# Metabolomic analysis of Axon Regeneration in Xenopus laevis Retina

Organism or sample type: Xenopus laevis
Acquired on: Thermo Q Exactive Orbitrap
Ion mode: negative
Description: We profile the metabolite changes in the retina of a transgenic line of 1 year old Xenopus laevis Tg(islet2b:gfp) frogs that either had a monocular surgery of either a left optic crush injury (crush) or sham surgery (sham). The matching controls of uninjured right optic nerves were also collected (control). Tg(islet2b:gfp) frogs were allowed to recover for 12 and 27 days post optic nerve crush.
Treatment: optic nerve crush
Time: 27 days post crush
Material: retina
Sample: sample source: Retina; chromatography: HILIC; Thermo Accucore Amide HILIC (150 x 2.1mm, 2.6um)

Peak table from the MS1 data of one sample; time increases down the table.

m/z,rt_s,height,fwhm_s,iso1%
238.9315,358,2.0e4,7,-
316.9479,358,1.8e4,8,5
221.0526,358,1.8e4,6,-
124.0063,358,1.4e4,8,-
231.0815,358,1.3e4,8,-
190.9278,358,1.3e4,7,-
104.9527,358,1.1e4,7,-
264.9346,358,9.2e3,7,-
384.9356,358,8.9e3,8,-
127.0002,358,8.6e3,7,-
132.8668,358,7.6e3,4,-
306.9193,358,7.5e3,19,-
174.9553,358,6.0e3,8,-
228.9026,358,5.6e3,8,-
332.9221,358,5.5e3,7,-
223.0496,358,5.4e3,15,-
172.9405,358,5.3e3,18,-
240.9286,358,5.2e3,16,-
452.9231,358,4.5e3,8,-
374.9067,358,4.3e3,8,-
262.9762,358,4.1e3,19,-
194.9881,358,4.0e3,8,-
160.9146,358,4.0e3,15,-
296.8904,358,3.9e3,15,-
299.0693,358,3.8e3,8,-
129.9747,358,3.6e3,20,-
225.0613,358,3.5e3,13,-
330.9638,358,3.5e3,38,-
230.8997,358,3.1e3,19,-
308.9163,358,3.0e3,4,-
298.8874,358,2.8e3,16,-
181.9653,358,2.8e3,5,-
118.9296,358,2.6e3,17,-
400.9094,358,2.3e3,8,-
259.9823,358,2.2e3,28,-
186.9175,358,2.2e3,19,-
398.9512,358,2.0e3,7,-
394.8908,358,1.9e3,16,-
130.9566,358,1.8e3,7,-
242.9434,358,1.8e3,25,-
217.0295,358,1.6e3,12,-
244.8768,358,1.5e3,12,-
203.9467,358,1.5e3,6,-
102.9556,359,3.3e4,6,-
105.0181,360,1.9e4,6,-
82.9706,360,1.5e4,5,-
92.9268,360,7.0e3,6,-
82.9528,360,4.9e3,6,-
442.8942,360,2.2e3,16,-
376.9039,360,1.5e3,14,-
132.8668,361,9.6e3,14,-
134.8638,364,5.7e3,14,-
248.8870,365,3.2e3,18,-
185.0756,365,2.6e3,13,-
134.8650,367,3.6e3,10,-
162.8382,368,3.0e4,7,-
102.9556,368,2.8e4,6,-
105.0180,368,2.0e4,5,-
82.9706,368,1.6e4,5,-
92.0057,368,1.4e4,3,-
128.9585,368,1.3e4,7,-
170.8700,368,8.7e3,10,-
208.0642,368,8.5e3,7,-
164.8353,368,7.5e3,17,-
93.0066,368,5.2e3,8,-
119.0338,368,3.1e3,17,-
92.9267,369,6.2e3,9,-
82.9528,369,4.9e3,6,-
87.7185,369,2.0e3,5,-
160.8412,371,3.5e4,10,-
80.9736,371,2.6e4,4,-
130.0611,371,3.2e3,10,-
136.8620,371,3.1e3,18,-
128.9585,378,1.2e4,4,-
326.9035,378,4.5e3,26,-
374.9068,378,2.6e3,19,-
172.0872,380,3.8e4,5,-
102.9556,380,3.7e4,4,-
105.0181,380,2.0e4,4,-
92.0058,380,1.8e4,4,-
132.8668,380,1.7e4,5,-
172.8671,380,9.6e3,10,-
92.9268,380,7.6e3,5,-
258.9159,380,7.4e3,8,-
231.0815,380,5.8e3,6,-
94.9238,380,5.0e3,10,-
204.9436,380,3.7e3,7,-
130.0611,380,3.7e3,6,-
146.9377,380,3.3e3,18,-
182.8960,380,2.8e3,22,-
247.8902,380,2.4e3,8,-
198.0491,380,2.3e3,18,-
157.0110,380,2.3e3,21,-
119.9459,380,1.8e3,18,-
398.9512,380,1.8e3,10,-
209.0676,380,1.8e3,37,-
225.0613,380,1.6e3,4,-
264.0602,380,1.5e3,10,-
169.8732,383,1.6e3,13,-
140.9851,383,1.5e3,18,-
210.0613,386,4.1e3,14,-
80.9736,387,3.2e4,3,-
137.0081,387,4.7e3,7,-
102.9556,388,3.3e4,4,-
248.9604,388,3.1e4,14,-
164.8353,388,2.3e4,9,-
105.0181,388,1.9e4,3,-
190.9279,388,1.8e4,6,-
170.8701,388,1.7e4,10,-
132.8668,388,1.7e4,6,-
208.0642,388,1.6e4,13,-
82.9706,388,1.6e4,3,-
170.9435,388,1.5e4,6,-
316.9480,388,1.3e4,14,-
128.9585,388,1.3e4,4,-
238.9315,388,1.2e4,6,-
104.9527,388,1.1e4,8,-
221.0526,388,9.3e3,9,-
180.8990,388,9.2e3,12,-
82.9528,388,9.1e3,7,-
127.0002,388,6.2e3,21,-
92.9268,388,6.1e3,4,-
384.9357,388,6.0e3,14,-
94.9238,388,4.2e3,7,-
179.9021,388,3.2e3,7,-
257.9191,388,2.7e3,12,-
235.0835,388,2.4e3,7,-
218.9631,388,2.3e3,36,-
150.9406,388,1.8e3,36,-
376.9038,388,1.6e3,15,-
189.9310,389,7.1e3,8,-
93.0067,389,6.9e3,6,-
218.0932,389,5.9e3,7,-
228.9027,389,5.4e3,13,-
264.9346,389,5.2e3,9,-
158.8459,389,4.8e3,13,-
172.9405,389,4.5e3,9,-
248.8870,389,4.4e3,10,-
89.0231,389,3.6e3,6,-
332.9222,389,3.2e3,20,-
107.9926,389,2.0e3,7,-
87.7158,389,1.8e3,18,-
190.9278,392,1.8e4,4,-
132.8668,392,1.6e4,4,-
174.9553,392,5.6e3,13,-
158.9901,392,2.9e3,5,-
789.4244,392,2.3e3,12,-
194.9147,392,1.8e3,16,-
162.8382,397,3.7e4,4,-
248.9604,397,1.7e4,8,-
164.8353,397,1.3e4,7,-
190.9278,397,1.1e4,4,-
170.9434,397,7.3e3,4,-
128.9585,397,6.5e3,4,-
172.8671,397,5.1e3,8,-
180.8989,397,4.7e3,9,-
134.8650,397,4.4e3,8,-
221.0526,397,3.5e3,9,-
80.9735,399,3.1e4,4,-
102.9556,399,1.9e4,4,-
82.9706,399,1.0e4,6,-
92.0058,399,6.9e3,6,-
238.9315,399,6.4e3,8,-
93.0066,399,3.5e3,7,-
162.8382,402,3.9e4,4,-
170.8700,402,9.4e3,8,-
172.0872,407,3.7e4,4,-
248.9604,407,2.4e4,4,-
132.8668,407,2.2e4,4,-
164.8353,407,2.2e4,5,-
190.9278,407,1.7e4,4,-
208.0642,407,1.5e4,4,-
170.9434,407,1.4e4,4,-
170.8701,407,1.4e4,4,-
134.8639,407,1.3e4,5,-
102.9556,407,1.2e4,4,-
80.9736,407,1.2e4,3,-
316.9480,407,1.0e4,4,-
238.9315,407,9.2e3,4,-
134.8650,407,9.0e3,4,-
128.9585,407,8.9e3,4,-
180.8990,407,7.8e3,5,-
258.9160,407,6.9e3,4,-
189.9309,407,6.5e3,6,-
158.8458,407,6.4e3,5,-
221.0526,407,6.1e3,4,-
137.0081,407,5.2e3,3,-
127.0002,407,5.0e3,6,-
306.9194,407,4.6e3,7,-
228.9026,407,3.9e3,4,-
129.9747,407,3.8e3,4,-
326.9036,407,3.8e3,8,-
146.9376,407,3.2e3,8,-
82.9706,410,5.9e3,4,-
105.0181,413,6.3e3,12,-
789.4627,413,1.7e3,20,-
132.8668,414,7.0e3,5,-
789.5022,414,1.6e3,5,-
102.9556,415,1.9e4,4,-
82.9706,415,1.6e4,5,-
82.9528,415,6.6e3,7,-
92.9268,415,5.6e3,8,-
113.9878,415,3.7e3,9,-
89.0231,415,1.9e3,13,-
105.0181,416,1.1e4,5,-
104.9527,416,6.1e3,6,-
218.0932,416,4.4e3,9,-
94.9238,416,3.4e3,10,-
306.9193,416,3.2e3,6,-
173.0906,416,2.8e3,15,-
84.9499,416,2.2e3,7,-
87.7252,416,1.8e3,8,-
107.9927,416,1.7e3,9,-
180.9724,418,3.9e4,7,-
164.8353,418,2.5e4,5,-
132.8668,418,2.2e4,4,-
190.9279,418,1.9e4,4,-
80.9736,418,1.7e4,3,-
170.8701,418,1.6e4,5,-
172.8672,418,8.3e3,7,-
258.9160,418,5.7e3,9,-
174.9554,418,5.7e3,4,-
136.8621,418,5.0e3,6,-
384.9358,418,3.9e3,8,-
146.9376,418,3.9e3,13,-
196.9465,418,3.7e3,15,-
264.9346,418,3.3e3,14,-
124.0063,418,3.1e3,15,-
179.9021,418,1.9e3,5,-
242.9434,418,1.8e3,27,-
114.9887,418,1.6e3,14,-
102.9556,424,2.3e4,5,-
82.9706,424,1.4e4,5,-
134.8638,424,7.7e3,6,-
172.8671,424,7.1e3,8,-
194.9881,424,2.2e3,16,-
172.0872,426,3.6e4,5,-
248.9605,426,2.4e4,5,-
164.8353,426,2.0e4,5,-
208.0643,426,1.6e4,6,-
190.9278,426,1.6e4,6,-
170.9435,426,1.1e4,5,-
92.0058,426,1.1e4,5,-
238.9316,426,8.6e3,5,-
210.0614,426,5.3e3,7,-
789.4543,426,2.0e3,15,-
160.8412,431,4.0e4,4,-
162.8382,431,3.8e4,3,-
180.9724,431,2.0e4,6,-
172.0872,431,1.7e4,7,-
164.8353,431,1.1e4,4,-
190.9279,431,1.1e4,4,-
208.0642,431,7.9e3,5,-
170.8701,431,7.2e3,5,-
134.8639,431,6.0e3,5,-
170.9434,431,5.1e3,5,-
134.8650,431,4.0e3,4,-
180.8990,431,3.8e3,6,-
189.9310,431,3.7e3,4,-
105.0180,431,2.8e3,3,-
158.8458,431,2.7e3,3,-
204.9436,431,1.7e3,3,-
80.9736,432,2.4e4,4,-
102.9556,432,1.5e4,4,-
92.0058,432,6.9e3,5,-
92.9268,432,2.8e3,4,-
789.4329,432,2.1e3,3,-
240.9286,432,1.7e3,5,-
80.9736,439,1.8e4,4,-
105.0181,440,6.3e3,6,-
80.9735,441,2.9e4,4,-
87.7199,443,1.6e3,15,-
104.9527,445,8.1e3,14,-
128.9585,445,7.8e3,3,-
190.9279,446,3.6e4,4,-
132.8668,446,3.6e4,3,-
248.9605,446,2.3e4,4,-
134.8638,446,2.0e4,4,-
208.0643,446,1.8e4,4,-
172.8672,446,1.7e4,4,-
170.9435,446,1.5e4,4,-
180.8990,446,1.3e4,6,-
136.8621,446,1.2e4,10,-
189.9310,446,1.1e4,7,-
174.9554,446,1.0e4,10,-
238.9316,446,9.8e3,4,-
316.9481,446,9.0e3,4,-
210.0614,446,6.7e3,5,-
204.9437,446,5.7e3,8,-
172.9405,446,5.2e3,10,-
218.0932,446,5.1e3,14,-
228.9027,446,4.6e3,13,-
128.8770,446,4.5e3,6,-
221.0526,446,4.5e3,10,-
127.0002,446,4.2e3,4,-
264.9346,446,3.8e3,9,-
384.9356,446,3.8e3,7,-
124.0063,446,3.1e3,13,-
162.9117,446,2.9e3,16,-
235.0836,446,2.9e3,13,-
242.9435,446,2.7e3,14,-
332.9222,446,2.6e3,15,-
119.9459,446,2.5e3,8,-
194.9882,446,2.4e3,13,-
247.8902,446,2.3e3,12,-
235.9260,446,1.7e3,7,-
150.9407,446,1.7e3,13,-
87.7162,446,1.6e3,24,-
89.0231,447,2.0e3,12,-
102.9556,450,1.9e4,5,-
82.9529,450,1.1e4,6,-
92.9268,450,5.3e3,14,-
94.9238,450,4.2e3,13,-
84.9499,450,3.0e3,13,-
158.9902,450,2.8e3,14,-
170.8701,452,3.8e4,3,-
248.9605,452,2.8e4,4,-
134.8639,452,2.7e4,10,-
172.8672,452,2.3e4,5,-
170.9435,452,1.7e4,4,-
180.8990,452,1.7e4,6,-
258.9160,452,1.7e4,4,-
128.9585,452,1.4e4,4,-
316.9481,452,1.2e4,4,-
127.0002,452,6.6e3,7,-
182.8960,452,6.1e3,10,-
384.9358,452,6.0e3,4,-
196.9465,452,5.5e3,6,-
129.9747,452,5.0e3,12,-
306.9193,452,4.6e3,6,-
169.8731,452,4.2e3,3,-
230.8998,452,3.3e3,12,-
262.9763,452,3.2e3,14,-
452.9233,452,2.5e3,34,-
171.8703,452,2.4e3,13,-
152.8828,452,2.2e3,3,-
164.8353,457,3.0e4,7,-
132.8668,457,2.2e4,6,-
170.8701,457,2.1e4,4,-
190.9279,457,2.0e4,6,-
258.9160,457,6.9e3,8,-
102.9556,457,6.3e3,5,-
172.0873,459,2.8e4,8,-
134.8639,459,1.1e4,5,-
316.9480,459,6.1e3,7,-
174.9554,459,5.9e3,5,-
136.8610,459,2.8e3,6,-
80.9736,460,3.3e4,4,-
180.9724,460,2.9e4,8,-
82.9706,460,1.3e4,4,-
208.0643,460,1.1e4,8,-
238.9316,460,5.5e3,7,-
136.8621,460,5.3e3,7,-
87.7142,461,1.8e3,19,-
104.9527,462,6.1e3,6,-
87.7178,462,1.5e3,6,-
172.0873,467,2.2e4,4,-
128.9585,467,8.0e3,7,-
789.4276,467,2.3e3,34,-
789.4085,468,2.0e3,8,-
80.9736,470,2.3e4,4,-
102.9556,470,1.6e4,5,-
92.0058,470,8.5e3,17,-
94.9238,470,2.8e3,12,-
89.0232,470,2.0e3,5,-
247.8902,470,1.9e3,12,-
92.9268,471,2.8e3,7,-
87.7133,471,1.7e3,18,-
96.9589,471,1.6e3,8,-
150.8857,472,1.6e3,17,-
132.8668,474,3.6e4,4,-
248.9604,474,2.7e4,4,5
134.8639,474,2.4e4,4,-
208.0643,474,2.3e4,4,10
170.8701,474,2.1e4,4,-
190.9279,474,1.7e4,4,-
134.8650,474,1.5e4,4,-
170.9435,474,1.4e4,4,-
172.8672,474,1.3e4,5,-
136.8621,474,1.1e4,4,-
238.9315,474,1.1e4,4,-
316.9480,474,1.1e4,4,-
158.8459,474,1.0e4,5,-
102.9556,474,9.3e3,3,-
174.9554,474,8.9e3,4,-
258.9160,474,8.8e3,6,-
180.8990,474,8.3e3,4,-
189.9310,474,6.4e3,4,-
218.0932,474,6.1e3,4,-
137.0081,474,5.6e3,8,-
166.8324,474,5.4e3,5,-
126.8799,474,5.3e3,6,-
240.9286,474,5.0e3,6,-
172.9405,474,4.8e3,4,-
208.9342,474,4.8e3,12,-
228.9026,474,4.8e3,8,-
127.0002,474,4.6e3,4,-
154.9178,474,4.5e3,6,-
384.9357,474,4.4e3,12,-
248.8871,474,4.4e3,6,-
